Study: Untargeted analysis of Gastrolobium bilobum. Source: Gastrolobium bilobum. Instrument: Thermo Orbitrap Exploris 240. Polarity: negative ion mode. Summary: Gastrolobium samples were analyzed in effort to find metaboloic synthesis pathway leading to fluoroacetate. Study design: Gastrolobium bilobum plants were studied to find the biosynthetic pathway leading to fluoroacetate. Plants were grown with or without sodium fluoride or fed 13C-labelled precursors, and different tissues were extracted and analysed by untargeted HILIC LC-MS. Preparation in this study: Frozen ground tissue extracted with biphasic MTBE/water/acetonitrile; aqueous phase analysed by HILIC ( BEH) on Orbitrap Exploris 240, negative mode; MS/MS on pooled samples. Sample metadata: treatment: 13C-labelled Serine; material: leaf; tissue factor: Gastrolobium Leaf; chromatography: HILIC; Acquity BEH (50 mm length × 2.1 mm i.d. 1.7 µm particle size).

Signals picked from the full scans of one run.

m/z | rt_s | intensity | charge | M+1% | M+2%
258.8190 | 100 | 5.9e6 | 1 | 11 | 31
164.8361 | 100 | 5.8e6 | - | - | -
253.8269 | 100 | 5.0e6 | - | - | -
219.8454 | 100 | 2.9e6 | - | - | -
232.8538 | 100 | 1.4e6 | - | - | -
82.9719 | 100 | 1.2e6 | - | - | -
158.8468 | 100 | 1.2e6 | - | - | -
157.8628 | 100 | 8.8e5 | - | - | -
199.7928 | 100 | 7.8e5 | - | - | -
283.8172 | 100 | 7.8e5 | - | - | -
213.8798 | 100 | 6.7e5 | - | - | -
201.8021 | 100 | 2.5e7 | 1 | 2 | 9
153.8686 | 100 | 8.0e6 | - | - | -
155.8657 | 100 | 5.6e6 | - | - | -
256.8221 | 100 | 5.2e6 | - | - | -
261.8131 | 100 | 3.5e6 | - | - | -
80.9749 | 100 | 3.0e6 | - | - | -
176.8367 | 100 | 2.4e6 | - | - | -
299.8663 | 100 | 2.2e6 | - | - | -
221.8425 | 100 | 1.9e6 | - | - | -
175.8398 | 100 | 9.0e5 | - | - | -
285.8142 | 100 | 8.4e5 | - | - | -
234.8508 | 100 | 8.4e5 | - | - | -
166.8332 | 100 | 6.7e5 | - | - | -
156.8658 | 100 | 6.3e5 | - | - | -
197.8080 | 100 | 2.5e8 | 1 | 2 | 47
193.8156 | 100 | 1.2e7 | - | - | -
174.8396 | 100 | 6.9e6 | - | - | -
173.8427 | 100 | 8.5e5 | - | - | -
227.0583 | 100 | 6.3e5 | - | - | -
108.9020 | 100 | 8.5e5 | - | - | -
132.8679 | 101 | 7.2e5 | - | - | -
128.9596 | 102 | 2.4e7 | 1 | 2 | 8
296.8823 | 102 | 1.9e6 | 1 | 5 | 22
380.8437 | 102 | 1.2e6 | 1 | 7 | 26
212.9209 | 102 | 9.0e5 | 1 | 5 | 17
91.0036 | 103 | 4.7e7 | 1 | 2 | -
112.9856 | 103 | 3.8e6 | - | - | -
378.2035 | 103 | 1.6e6 | 1 | 21 | 4
112.9856 | 104 | 4.7e6 | - | - | -
132.8679 | 104 | 1.9e6 | - | - | -
216.0877 | 104 | 7.6e5 | 1 | 9 | -
112.9856 | 105 | 5.7e6 | - | - | -
91.0036 | 105 | 5.0e7 | 1 | 2 | -
61.9884 | 105 | 1.6e6 | - | - | -
132.8678 | 106 | 2.0e6 | - | - | -
132.8679 | 106 | 2.1e6 | - | - | -
91.0036 | 106 | 5.0e7 | - | - | -
112.9856 | 107 | 6.9e6 | - | - | -
231.9316 | 107 | 3.2e6 | 1 | 10 | 3
89.0244 | 107 | 6.5e5 | - | - | -
91.0036 | 108 | 5.1e7 | - | - | -
112.9856 | 108 | 7.3e6 | - | - | -
61.9884 | 108 | 2.6e6 | - | - | -
132.8679 | 108 | 2.5e6 | - | - | -
112.9856 | 108 | 6.7e6 | - | - | -
256.0594 | 108 | 2.7e6 | 1 | 9 | 29
266.0882 | 108 | 2.0e6 | 1 | 12 | 3
283.0783 | 108 | 1.3e6 | 1 | 10 | 3
91.0036 | 109 | 5.0e7 | 1 | 2 | -
334.0757 | 109 | 7.7e5 | 1 | 12 | -
413.1090 | 109 | 2.8e6 | 1 | 20 | 4
91.0036 | 109 | 4.9e7 | - | - | -
112.9856 | 109 | 7.0e6 | - | - | -
189.0404 | 110 | 1.2e7 | 1 | 9 | 1
92.0069 | 110 | 1.2e6 | - | - | -
112.9856 | 110 | 7.6e6 | - | - | -
132.8678 | 110 | 2.1e6 | - | - | -
299.0885 | 110 | 7.8e5 | 1 | 14 | -
313.1141 | 110 | 6.7e5 | 1 | 12 | -
132.8679 | 111 | 2.3e6 | - | - | -
91.0036 | 111 | 4.9e7 | 1 | 2 | -
134.8653 | 112 | 2.1e6 | - | - | -
136.8630 | 112 | 8.4e5 | - | - | -
112.9856 | 112 | 6.9e6 | - | - | -
132.8679 | 112 | 2.3e6 | - | - | -
112.9856 | 112 | 8.3e6 | - | - | -
89.0244 | 113 | 8.3e5 | - | - | -
91.0036 | 113 | 4.8e7 | 1 | 2 | -
61.9884 | 113 | 3.1e6 | - | - | -
362.9698 | 113 | 7.0e5 | - | - | -
190.9284 | 113 | 8.7e5 | - | - | -
89.0244 | 113 | 1.1e6 | - | - | -
91.0036 | 114 | 4.5e7 | - | - | -
61.9884 | 114 | 3.8e6 | - | - | -
239.0772 | 114 | 2.8e7 | 1 | 10 | 2
231.9317 | 114 | 3.1e6 | 1 | 11 | 3
229.0484 | 114 | 2.7e6 | 1 | 8 | 32
193.0717 | 114 | 7.8e5 | 1 | 10 | -
173.0819 | 114 | 1.1e6 | 1 | 11 | -
179.0561 | 114 | 1.1e6 | - | - | -
248.0541 | 114 | 7.1e5 | 1 | 12 | -
91.0036 | 114 | 4.8e7 | 1 | 0 | -
112.9856 | 114 | 1.4e7 | - | - | -
162.9824 | 114 | 2.5e6 | - | - | -
266.0882 | 114 | 2.2e6 | 1 | 11 | 3
248.9605 | 115 | 2.2e6 | - | - | -
316.9479 | 115 | 1.9e6 | 1 | 6 | 3
180.9730 | 115 | 1.0e6 | 1 | 5 | -
384.9354 | 115 | 1.4e6 | 1 | 8 | 4
452.9228 | 115 | 1.2e6 | 1 | 10 | 3
520.9101 | 115 | 7.9e5 | 1 | 11 | -
91.0036 | 115 | 4.8e7 | - | - | -
225.0616 | 116 | 6.7e5 | 1 | 13 | -
207.0510 | 116 | 6.5e5 | 1 | 8 | -
112.9856 | 116 | 1.3e7 | - | - | -
181.0718 | 116 | 7.7e5 | 1 | 8 | -
89.0244 | 117 | 7.3e5 | - | - | -
91.0036 | 117 | 5.0e7 | - | - | -
89.0244 | 117 | 7.3e5 | - | - | -
92.0069 | 118 | 1.1e6 | - | - | -
132.8678 | 118 | 1.2e6 | - | - | -
91.0036 | 118 | 4.8e7 | 1 | 2 | -
61.9884 | 119 | 1.2e6 | - | - | -
91.0036 | 119 | 4.8e7 | 1 | 2 | 1
387.1145 | 119 | 8.4e5 | 1 | 13 | -
231.9316 | 119 | 7.4e6 | - | - | -
179.0561 | 119 | 2.6e6 | 1 | 7 | 2
149.0455 | 119 | 2.3e6 | 1 | 4 | -
193.0717 | 119 | 8.7e5 | 1 | 9 | -
89.0244 | 119 | 7.4e5 | - | - | -
232.9314 | 119 | 7.3e5 | 1 | 16 | -
187.9418 | 119 | 7.1e5 | - | - | -
112.9856 | 119 | 5.9e6 | - | - | -
61.9884 | 119 | 1.4e6 | - | - | -
91.0036 | 120 | 4.6e7 | - | - | -
91.0036 | 120 | 4.6e7 | - | - | -
134.8652 | 120 | 1.1e6 | - | - | -
132.8679 | 120 | 1.3e6 | - | - | -
112.9856 | 121 | 4.9e6 | - | - | -
329.1090 | 121 | 7.4e5 | 1 | 16 | -
91.0036 | 121 | 4.6e7 | - | - | -
358.1356 | 121 | 8.1e5 | 1 | 14 | -
118.0510 | 122 | 1.9e6 | 1 | 4 | -
186.0384 | 122 | 1.3e6 | 1 | 6 | -
259.0911 | 122 | 7.2e5 | 1 | 9 | -
203.0286 | 122 | 9.1e5 | 1 | 6 | -
112.9856 | 122 | 4.8e6 | - | - | -
92.0070 | 122 | 1.1e6 | - | - | -
132.8679 | 122 | 9.8e5 | - | - | -
91.0036 | 123 | 4.6e7 | 1 | 2 | 1
259.0435 | 124 | 1.2e6 | 1 | 10 | -
132.8678 | 124 | 1.0e6 | - | - | -
92.0069 | 124 | 1.1e6 | - | - | -
387.1146 | 125 | 2.5e6 | 1 | 19 | 6
533.1723 | 125 | 1.1e6 | 1 | 27 | 8
455.1019 | 125 | 1.0e6 | 1 | 22 | 5
404.1047 | 125 | 1.0e6 | - | - | -
91.0036 | 125 | 4.6e7 | - | - | -
225.0616 | 125 | 8.1e5 | 1 | 9 | -
371.1196 | 125 | 6.8e5 | 1 | 14 | -
61.9884 | 125 | 1.0e6 | - | - | -
276.0337 | 126 | 1.4e6 | - | - | -
91.0036 | 126 | 4.4e7 | - | - | -
91.0036 | 126 | 4.5e7 | - | - | -
213.0493 | 126 | 7.7e5 | 1 | 7 | -
145.0619 | 126 | 2.6e6 | 1 | 8 | 2
191.0561 | 127 | 4.2e7 | 1 | 8 | 1
247.9734 | 127 | 7.0e5 | - | - | -
91.0036 | 127 | 4.6e7 | - | - | -
165.0404 | 127 | 3.5e6 | - | - | -
209.0667 | 127 | 3.3e6 | 1 | 8 | -
179.0561 | 127 | 2.8e6 | - | - | -
104.0353 | 127 | 1.9e6 | - | - | -
107.0454 | 127 | 1.9e6 | - | - | -
61.9884 | 127 | 1.0e6 | - | - | -
245.0337 | 127 | 7.9e6 | 1 | 7 | 4
383.1196 | 127 | 6.8e6 | 1 | 16 | 7
147.0299 | 127 | 1.3e6 | - | - | -
254.0517 | 127 | 8.6e5 | 1 | 11 | -
231.9316 | 128 | 2.7e7 | - | - | -
337.0778 | 128 | 4.7e6 | 1 | 13 | 3
367.1107 | 128 | 4.3e6 | 1 | 11 | 3
305.0490 | 128 | 7.5e5 | 1 | 12 | -
187.9419 | 128 | 3.2e6 | - | - | -
232.9313 | 128 | 2.9e6 | 1 | 16 | 2
229.9372 | 128 | 1.5e6 | 1 | 7 | 14
233.9298 | 128 | 7.9e5 | 1 | 7 | -
351.1019 | 128 | 1.6e7 | 1 | 9 | 2
175.0473 | 128 | 1.6e7 | 1 | 5 | 1
373.0838 | 128 | 9.7e5 | 1 | 10 | -
89.0356 | 128 | 6.4e5 | - | - | -
132.0414 | 128 | 6.6e6 | 1 | 4 | -
113.0356 | 128 | 8.2e5 | - | - | -
329.0828 | 128 | 8.4e5 | 1 | 7 | -
131.0462 | 129 | 3.7e7 | 1 | 0 | 1
263.0997 | 129 | 4.3e6 | 1 | 11 | 1
133.0142 | 129 | 2.5e6 | 1 | 7 | -
132.0496 | 129 | 1.6e6 | 1 | 13 | -
315.0422 | 129 | 1.6e6 | 1 | 8 | -
285.0817 | 129 | 2.7e6 | 1 | 9 | -
323.1097 | 129 | 1.0e6 | 1 | 11 | -
91.0036 | 129 | 4.7e7 | - | - | -
375.0521 | 129 | 1.8e6 | - | - | -
199.0336 | 129 | 8.0e5 | - | - | -
271.9742 | 129 | 1.2e6 | 1 | 12 | -
92.0070 | 130 | 1.2e6 | - | - | -
146.0459 | 130 | 5.9e6 | 1 | 7 | 2
383.1196 | 130 | 3.0e6 | 1 | 16 | -
225.0616 | 130 | 9.6e5 | 1 | 9 | -
